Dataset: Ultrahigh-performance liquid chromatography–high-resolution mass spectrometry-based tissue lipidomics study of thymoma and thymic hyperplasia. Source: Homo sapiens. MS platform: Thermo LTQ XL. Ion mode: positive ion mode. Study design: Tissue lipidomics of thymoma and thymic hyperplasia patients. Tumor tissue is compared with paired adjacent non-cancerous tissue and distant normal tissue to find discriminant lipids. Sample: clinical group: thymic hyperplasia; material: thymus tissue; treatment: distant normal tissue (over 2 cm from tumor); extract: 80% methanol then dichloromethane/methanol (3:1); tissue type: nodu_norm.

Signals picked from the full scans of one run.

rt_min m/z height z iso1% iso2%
3.35 144.981 3.6e3 - - -
3.40 434.374 4.6e4 1 16 -
3.42 415.356 3.9e4 1 14 -
3.42 433.366 2.0e4 - - -
3.42 420.403 4.4e3 - - -
3.46 139.122 3.6e4 - - -
3.46 776.577 7.2e3 1 53 12
3.48 185.164 1.0e4 - - -
3.48 114.110 5.8e3 - - -
3.50 218.060 2.9e3 - - -
3.52 799.564 9.4e3 1 17 -
3.52 522.450 3.3e3 1 35 -
3.56 431.350 8.6e3 1 28 -
3.56 476.407 7.1e3 1 30 12
3.58 417.335 2.3e4 1 21 -
3.58 490.423 4.9e3 1 26 -
3.58 196.862 4.9e3 - - -
3.60 111.091 7.0e4 - - -
3.60 537.504 4.6e3 - - -
3.60 842.586 4.4e3 1 59 -
3.62 508.434 9.3e3 1 39 -
3.62 150.112 6.5e3 - - -
3.64 132.101 6.9e4 - - -
3.64 240.180 7.3e3 - - -
3.64 641.192 4.7e3 - - -
3.66 145.169 5.7e4 - - -
3.66 117.138 3.0e4 - - -
3.66 114.091 1.5e4 - - -
3.66 111.055 3.8e3 - - -
3.68 198.748 3.6e3 - - -
3.68 498.486 3.2e3 - - -
3.70 116.106 2.2e4 - - -
3.70 640.192 9.7e3 - - -
3.70 536.486 6.8e3 1 27 -
3.72 612.162 4.5e4 1 34 16
3.72 130.086 1.6e4 - - -
3.72 552.194 7.5e3 1 28 31
3.74 196.863 4.9e3 - - -
3.76 556.527 1.3e4 1 36 -
3.76 144.138 3.0e3 - - -
3.78 141.113 1.3e4 - - -
3.78 156.149 6.5e3 - - -
3.80 196.154 6.0e3 - - -
3.85 109.075 5.7e3 - - -
3.85 113.070 4.3e3 - - -
3.85 119.089 3.2e3 - - -
3.89 157.133 1.4e4 - - -
3.91 121.122 5.6e4 - - -
3.91 696.574 3.4e3 1 53 -
3.91 457.434 3.2e3 1 39 -
3.93 784.581 3.7e3 1 41 -
3.97 125.107 2.6e4 - - -
3.97 358.367 2.4e4 1 17 -
3.97 268.299 3.4e3 - - -
3.99 196.863 4.1e3 - - -
4.01 670.466 4.6e4 1 29 7
4.01 726.527 6.1e3 1 48 -
4.01 792.572 5.4e3 1 54 -
4.05 530.345 1.7e4 - - -
4.05 776.577 1.5e4 1 36 9
4.05 678.564 1.0e4 1 41 -
4.07 776.229 1.6e4 1 58 44
4.07 798.561 1.1e4 1 46 -
4.07 804.260 9.9e3 1 58 49
4.09 774.562 2.3e4 1 38 -
4.11 141.138 1.7e4 - - -
4.11 492.459 4.6e3 1 30 -
4.13 198.747 3.0e3 - - -
4.17 556.528 4.4e4 1 25 4
4.17 893.757 2.2e4 1 52 20
4.17 469.363 1.2e4 1 30 -
4.17 178.037 4.5e3 - - -
4.18 464.408 9.6e3 1 23 -
4.18 915.739 9.0e3 1 57 20
4.18 445.366 3.9e3 - - -
4.22 196.864 5.8e3 - - -
4.22 476.375 3.0e3 - - -
4.24 816.572 1.1e4 1 47 -
4.24 448.382 4.0e3 - - -
4.24 432.363 3.6e3 - - -
4.24 541.434 3.5e3 1 46 -
4.24 402.392 3.4e3 - - -
4.26 111.091 6.3e4 - - -
4.26 453.332 8.8e3 1 28 -
4.26 198.744 4.1e3 - - -
4.26 477.395 3.9e3 - - -
4.26 502.424 3.6e3 - - -
4.26 650.532 3.1e3 - - -
4.28 906.751 9.3e3 1 57 -
4.28 492.403 6.2e3 1 27 -
4.28 532.470 5.2e3 1 33 -
4.31 167.154 5.0e3 - - -
4.31 158.117 3.2e3 - - -
4.33 784.581 5.7e3 1 43 -
4.33 198.750 4.1e3 - - -
4.35 115.122 6.9e4 - - -
4.35 132.101 6.3e4 - - -
4.35 145.169 5.8e4 - - -
4.37 814.556 3.4e3 1 60 -
4.39 942.845 2.9e3 1 72 -
4.41 512.471 9.3e3 1 29 -
4.41 512.542 6.6e3 1 36 -
4.41 273.493 4.6e3 - - -
4.42 818.588 2.8e4 1 43 14
4.42 528.532 1.2e4 1 34 -
4.44 196.862 6.4e3 - - -
4.44 128.127 5.0e3 - - -
4.44 198.747 4.5e3 - - -
4.46 513.521 1.1e4 1 16 -
4.46 554.548 3.5e3 - - -
4.46 794.981 3.2e3 - - -
4.46 198.752 2.9e3 - - -
4.48 512.487 3.2e4 - - -
4.48 512.518 2.9e4 1 26 6
4.48 512.482 1.8e4 1 32 10
4.48 824.576 8.4e3 1 62 -
4.48 676.548 3.6e3 1 41 -
4.48 166.086 3.3e3 - - -
4.50 196.859 7.1e3 - - -
4.51 115.122 6.8e4 - - -
4.51 132.101 6.2e4 - - -
4.51 385.349 4.8e3 - - -
4.51 796.547 3.7e3 1 48 -
4.51 151.061 3.2e3 - - -
4.53 111.091 6.5e4 - - -
4.53 798.561 8.0e3 1 46 -
4.53 654.543 7.7e3 1 43 -
4.53 842.587 5.9e3 - - -
4.55 827.596 7.7e3 - - -
4.55 198.749 3.2e3 - - -
4.57 448.434 2.9e3 - - -
4.61 457.434 3.4e3 - - -
4.64 198.754 3.8e3 - - -
4.68 758.530 8.2e3 1 45 -
4.70 698.497 1.9e4 1 38 10
4.70 670.465 7.0e3 1 49 -
4.72 132.101 6.4e4 - - -
4.72 782.529 4.9e3 1 52 -
4.74 279.177 2.0e4 1 8 -
4.74 670.239 4.7e3 1 43 -
4.76 437.344 2.0e4 1 12 -
4.76 766.535 3.3e3 1 67 -
4.76 810.596 3.1e3 - - -
4.78 385.345 9.9e3 1 23 -
4.78 496.507 5.4e3 1 39 -
4.78 843.591 3.2e3 - - -
4.78 544.477 3.1e3 - - -
4.80 572.486 1.4e4 - - -
4.80 726.527 5.7e3 1 40 -
4.80 784.547 2.9e3 - - -
4.82 416.372 4.2e3 - - -
4.84 780.550 3.3e3 1 71 -
4.85 826.592 1.7e4 - - -
4.85 464.371 5.5e3 - - -
4.85 804.608 3.8e3 1 42 -
4.85 742.535 3.4e3 - - -
4.87 145.169 6.5e4 - - -
4.87 614.595 3.4e3 - - -
4.91 548.517 2.1e4 1 29 -
4.91 686.180 1.4e4 1 62 27
4.91 827.596 8.3e3 1 13 -
4.95 132.101 6.4e4 - - -
4.97 111.091 6.0e4 - - -
5.01 210.196 6.2e3 - - -
5.01 447.381 5.1e3 - - -
5.03 654.564 1.0e4 1 38 -
5.03 686.553 4.3e3 1 41 -
5.05 714.210 5.2e3 1 58 31
5.05 574.532 5.2e3 1 50 -
5.05 758.529 4.1e3 - - -
5.07 680.580 1.8e4 1 45 -
5.07 143.154 1.7e4 - - -
5.07 658.622 3.7e3 - - -
5.07 198.742 3.6e3 - - -
5.11 145.169 6.8e4 - - -
5.11 652.549 1.1e4 1 37 -
5.12 132.101 6.6e4 - - -
5.12 584.559 1.8e4 1 29 8
5.12 196.855 5.1e3 - - -
5.12 776.577 4.3e3 1 56 -
5.12 654.244 3.7e3 1 56 -
5.14 111.091 6.4e4 - - -
5.14 526.517 1.1e4 1 32 -
5.14 626.213 7.1e3 1 45 27
5.14 149.128 3.1e3 - - -
5.14 117.146 2.9e3 - - -
5.16 704.519 3.2e3 - - -
5.18 678.564 7.7e3 1 52 -
5.18 830.566 7.4e3 1 44 -
5.20 410.316 7.3e3 1 20 -
5.20 409.308 4.6e3 - - -
5.20 118.122 3.9e3 - - -
5.22 754.535 3.1e3 1 61 -
5.24 141.113 1.3e4 - - -
5.26 175.163 5.5e3 - - -
5.26 151.061 3.1e3 - - -
5.26 845.670 2.9e3 1 58 -
5.26 824.576 2.9e3 1 50 -
5.30 116.143 3.8e4 - - -
5.30 196.154 5.7e3 - - -
